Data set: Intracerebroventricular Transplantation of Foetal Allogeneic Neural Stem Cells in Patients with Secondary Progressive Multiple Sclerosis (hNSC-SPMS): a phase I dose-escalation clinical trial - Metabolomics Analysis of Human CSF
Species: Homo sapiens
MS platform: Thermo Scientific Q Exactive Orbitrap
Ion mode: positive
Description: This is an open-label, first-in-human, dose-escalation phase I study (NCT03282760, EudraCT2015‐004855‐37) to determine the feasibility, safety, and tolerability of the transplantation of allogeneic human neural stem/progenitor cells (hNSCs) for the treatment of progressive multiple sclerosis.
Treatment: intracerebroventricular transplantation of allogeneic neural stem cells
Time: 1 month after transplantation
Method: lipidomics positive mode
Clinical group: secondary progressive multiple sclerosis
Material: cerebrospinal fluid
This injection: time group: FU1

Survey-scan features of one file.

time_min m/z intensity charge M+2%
0.29 390.882 1.5e5 - -
0.29 862.759 1.5e5 - -
0.29 636.890 1.4e5 - -
0.29 413.005 1.4e5 - -
0.29 356.967 1.3e5 - -
0.29 590.799 1.3e5 - -
0.29 294.842 1.3e5 - -
0.29 388.961 1.3e5 - -
0.29 296.839 1.2e5 - -
0.31 458.848 2.6e5 - -
0.31 438.971 2.5e5 - -
0.31 866.753 2.3e5 - -
0.31 946.760 2.2e5 - -
0.31 970.804 2.1e5 - -
0.31 578.933 1.8e5 - -
0.31 149.019 1.8e5 - -
0.31 890.798 1.8e5 - -
0.31 542.849 1.7e5 - -
0.31 600.807 1.4e5 - -
0.33 506.958 2.5e5 - -
0.33 176.066 2.4e5 - -
0.33 994.848 2.4e5 - -
0.33 207.014 2.4e5 - -
0.33 154.059 2.4e5 - -
0.33 910.848 2.3e5 - -
0.33 524.794 2.3e5 - -
0.33 210.050 2.2e5 - -
0.33 602.977 2.1e5 - -
0.33 634.920 1.8e5 - -
0.33 540.851 1.8e5 - -
0.33 606.796 1.8e5 - -
0.33 197.101 1.8e5 - -
0.33 329.019 1.7e5 - -
0.33 402.887 1.6e5 - -
0.33 165.013 1.6e5 - -
0.33 482.867 1.6e5 - -
0.33 217.006 1.6e5 - -
0.33 624.852 1.5e5 - -
0.33 381.012 1.3e5 - -
0.33 660.935 1.3e5 - -
